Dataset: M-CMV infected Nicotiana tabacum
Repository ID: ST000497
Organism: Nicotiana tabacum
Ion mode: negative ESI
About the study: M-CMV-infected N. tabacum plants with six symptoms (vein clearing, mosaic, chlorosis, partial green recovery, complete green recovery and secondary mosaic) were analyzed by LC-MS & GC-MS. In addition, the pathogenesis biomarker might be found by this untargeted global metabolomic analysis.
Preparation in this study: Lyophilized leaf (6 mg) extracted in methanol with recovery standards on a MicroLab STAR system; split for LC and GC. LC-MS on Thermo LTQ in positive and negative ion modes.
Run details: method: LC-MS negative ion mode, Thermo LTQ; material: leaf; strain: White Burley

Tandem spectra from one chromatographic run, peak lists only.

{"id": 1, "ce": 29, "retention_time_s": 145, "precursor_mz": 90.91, "mass_to_charge": [76.89, 88.86, 90.78], "RelativeIntensity": [1, 1, 100]}

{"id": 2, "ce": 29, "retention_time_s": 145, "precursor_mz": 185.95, "mass_to_charge": [89.05, 90.00, 90.93, 91.88, 92.96, 93.78, 110.56, 115.04, 115.78, 116.81, 121.95, 122.88, 123.93, 125.01, 134.26, 134.89, 139.97, 140.94, 145.92, 147.13, 148.01, 149.10, 153.78, 154.83, 165.12, 166.05, 166.97, 167.93, 169.10, 186.30], "RelativeIntensity": [6, 6, 18, 15, 16, 5, 8, 5, 14, 11, 11, 14, 28, 30, 4, 8, 6, 26, 14, 35, 26, 11, 7, 11, 11, 32, 100, 25, 5, 11]}

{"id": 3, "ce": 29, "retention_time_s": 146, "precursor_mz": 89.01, "mass_to_charge": [74.73, 88.76], "RelativeIntensity": [1, 100]}

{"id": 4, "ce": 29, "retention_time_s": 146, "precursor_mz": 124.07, "mass_to_charge": [59.65, 61.72, 78.67, 79.70, 103.68, 104.86, 105.83, 123.75], "RelativeIntensity": [6, 100, 8, 86, 8, 18, 4, 37]}

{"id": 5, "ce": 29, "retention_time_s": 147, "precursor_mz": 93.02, "mass_to_charge": [60.69, 92.71], "RelativeIntensity": [1, 100]}

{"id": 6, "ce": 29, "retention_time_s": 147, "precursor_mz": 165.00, "mass_to_charge": [60.91, 73.72, 74.80, 75.88, 78.80, 86.82, 92.90, 100.93, 101.77, 102.84, 117.97, 119.97, 120.93, 131.88, 132.99, 134.01, 135.08, 135.97, 136.90, 145.91, 147.04, 147.99, 148.93, 150.00, 164.94], "RelativeIntensity": [6, 15, 14, 4, 100, 10, 15, 11, 32, 8, 6, 6, 23, 7, 20, 6, 8, 14, 59, 4, 32, 5, 29, 5, 46]}

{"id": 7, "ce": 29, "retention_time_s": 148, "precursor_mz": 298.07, "mass_to_charge": [135.81], "RelativeIntensity": [100]}

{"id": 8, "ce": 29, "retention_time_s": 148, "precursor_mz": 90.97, "mass_to_charge": [59.90, 72.00, 88.95, 90.85], "RelativeIntensity": [1, 1, 1, 100]}

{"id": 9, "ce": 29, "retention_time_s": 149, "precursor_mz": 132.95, "mass_to_charge": [114.94, 133.00], "RelativeIntensity": [4, 100]}

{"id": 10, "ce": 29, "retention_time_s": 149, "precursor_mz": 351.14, "mass_to_charge": [112.78, 231.08, 248.92, 250.03, 267.14, 333.20], "RelativeIntensity": [11, 9, 100, 10, 4, 24]}

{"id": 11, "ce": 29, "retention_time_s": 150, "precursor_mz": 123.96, "mass_to_charge": [61.71, 79.03, 79.71, 103.76, 104.85, 123.77], "RelativeIntensity": [100, 20, 68, 7, 18, 29]}

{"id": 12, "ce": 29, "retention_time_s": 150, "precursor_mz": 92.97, "mass_to_charge": [61.89, 71.04, 92.75], "RelativeIntensity": [1, 1, 100]}

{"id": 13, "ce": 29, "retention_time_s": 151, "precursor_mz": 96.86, "mass_to_charge": [52.67, 96.77], "RelativeIntensity": [4, 100]}

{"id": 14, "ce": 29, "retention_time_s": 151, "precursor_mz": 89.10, "mass_to_charge": [74.76, 88.76], "RelativeIntensity": [1, 100]}

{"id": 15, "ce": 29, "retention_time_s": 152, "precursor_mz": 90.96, "mass_to_charge": [88.89, 90.78], "RelativeIntensity": [1, 100]}

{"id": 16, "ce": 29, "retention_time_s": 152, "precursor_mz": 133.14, "mass_to_charge": [114.84, 132.86], "RelativeIntensity": [4, 100]}

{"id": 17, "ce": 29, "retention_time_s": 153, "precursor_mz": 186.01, "mass_to_charge": [86.66, 88.71, 89.84, 90.74, 91.84, 92.84, 111.83, 114.69, 116.04, 117.04, 121.83, 122.76, 123.86, 124.90, 134.61, 141.01, 142.40, 145.93, 146.93, 147.86, 149.07, 154.06, 154.91, 165.96, 166.99, 168.06, 169.00, 186.11], "RelativeIntensity": [4, 5, 6, 16, 19, 18, 5, 5, 12, 9, 11, 17, 52, 28, 10, 19, 6, 13, 45, 35, 8, 8, 7, 32, 100, 40, 5, 7]}

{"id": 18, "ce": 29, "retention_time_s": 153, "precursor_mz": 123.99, "mass_to_charge": [61.73, 79.58, 103.97, 104.93, 123.79], "RelativeIntensity": [100, 82, 6, 16, 49]}

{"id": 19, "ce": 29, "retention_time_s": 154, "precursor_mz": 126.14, "mass_to_charge": [125.09, 126.01], "RelativeIntensity": [20, 100]}

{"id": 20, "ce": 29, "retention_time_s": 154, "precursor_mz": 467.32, "mass_to_charge": [240.92, 241.94, 256.94, 409.24, 410.28], "RelativeIntensity": [69, 4, 5, 100, 17]}

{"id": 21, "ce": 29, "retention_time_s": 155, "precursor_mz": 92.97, "mass_to_charge": [61.91, 73.89, 92.72], "RelativeIntensity": [1, 1, 100]}

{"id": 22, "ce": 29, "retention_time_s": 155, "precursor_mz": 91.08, "mass_to_charge": [71.00, 89.01, 90.80], "RelativeIntensity": [1, 1, 100]}

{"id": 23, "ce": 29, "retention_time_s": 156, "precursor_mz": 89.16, "mass_to_charge": [58.91, 75.95, 88.78], "RelativeIntensity": [1, 1, 100]}

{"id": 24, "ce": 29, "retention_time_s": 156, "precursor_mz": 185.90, "mass_to_charge": [88.82, 89.95, 90.91, 91.83, 92.97, 93.68, 104.80, 110.56, 115.86, 116.99, 120.82, 121.87, 123.01, 123.86, 125.08, 125.95, 134.56, 135.99, 138.90, 140.97, 145.86, 146.89, 147.86, 148.82, 153.77, 154.82, 155.99, 164.71, 165.78, 166.90, 167.84, 168.87, 185.99], "RelativeIntensity": [6, 5, 15, 17, 18, 5, 4, 6, 18, 9, 5, 10, 9, 30, 31, 5, 7, 6, 4, 20, 10, 30, 26, 9, 4, 9, 5, 6, 23, 100, 44, 4, 9]}

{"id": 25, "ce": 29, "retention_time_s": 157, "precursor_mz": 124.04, "mass_to_charge": [61.66, 79.65, 103.80, 104.90, 123.80], "RelativeIntensity": [100, 85, 5, 13, 35]}

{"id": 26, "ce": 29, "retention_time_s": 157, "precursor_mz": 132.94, "mass_to_charge": [114.75, 132.96], "RelativeIntensity": [5, 100]}

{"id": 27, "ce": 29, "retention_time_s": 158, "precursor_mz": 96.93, "mass_to_charge": [52.66, 96.81], "RelativeIntensity": [3, 100]}

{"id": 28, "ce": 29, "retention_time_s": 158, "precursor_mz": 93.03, "mass_to_charge": [72.90, 73.88, 92.79], "RelativeIntensity": [1, 1, 100]}

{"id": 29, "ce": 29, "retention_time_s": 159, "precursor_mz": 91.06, "mass_to_charge": [76.90, 90.81], "RelativeIntensity": [1, 100]}

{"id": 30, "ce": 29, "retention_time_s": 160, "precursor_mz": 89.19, "mass_to_charge": [75.98], "RelativeIntensity": [100]}

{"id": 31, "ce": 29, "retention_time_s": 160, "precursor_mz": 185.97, "mass_to_charge": [72.80, 88.72, 89.89, 90.82, 91.81, 92.80, 93.94, 103.74, 110.24, 112.05, 114.94, 115.95, 116.93, 121.72, 122.87, 123.87, 124.76, 133.90, 134.92, 135.73, 139.88, 140.87, 145.93, 146.87, 147.99, 148.97, 154.89, 165.97, 166.97, 168.07, 169.08, 186.09], "RelativeIntensity": [7, 6, 7, 22, 17, 18, 4, 7, 8, 5, 5, 10, 9, 13, 14, 34, 32, 5, 12, 7, 5, 34, 4, 29, 31, 12, 9, 38, 100, 39, 9, 9]}

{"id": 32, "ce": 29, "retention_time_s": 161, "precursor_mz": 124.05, "mass_to_charge": [61.74, 79.60, 91.71, 103.88, 104.84, 123.84], "RelativeIntensity": [100, 69, 7, 4, 15, 35]}

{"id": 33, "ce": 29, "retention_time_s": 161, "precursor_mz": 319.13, "mass_to_charge": [137.86, 138.89, 181.99, 183.15, 183.98, 257.18, 275.09, 301.09], "RelativeIntensity": [100, 4, 37, 14, 65, 6, 6, 8]}

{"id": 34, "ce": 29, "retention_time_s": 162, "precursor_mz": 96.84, "mass_to_charge": [52.75, 96.72], "RelativeIntensity": [2, 100]}

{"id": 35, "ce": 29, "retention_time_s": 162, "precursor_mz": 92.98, "mass_to_charge": [62.04, 71.91, 92.68], "RelativeIntensity": [1, 1, 100]}

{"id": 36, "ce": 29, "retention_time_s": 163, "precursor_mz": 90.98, "mass_to_charge": [59.91, 89.15, 90.71], "RelativeIntensity": [1, 1, 100]}

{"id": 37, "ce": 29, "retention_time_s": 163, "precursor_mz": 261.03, "mass_to_charge": [124.86, 168.86, 186.98, 188.03], "RelativeIntensity": [38, 9, 100, 6]}

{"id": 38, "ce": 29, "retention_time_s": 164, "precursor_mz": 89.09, "mass_to_charge": [70.88, 88.80], "RelativeIntensity": [1, 100]}

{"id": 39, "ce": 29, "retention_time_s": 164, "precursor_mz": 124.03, "mass_to_charge": [60.84, 61.74, 79.60, 103.88, 104.95, 123.82], "RelativeIntensity": [4, 100, 80, 6, 16, 25]}

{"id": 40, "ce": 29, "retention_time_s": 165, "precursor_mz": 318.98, "mass_to_charge": [137.92, 181.90, 183.79, 256.99, 275.01, 301.24], "RelativeIntensity": [100, 41, 81, 8, 7, 6]}
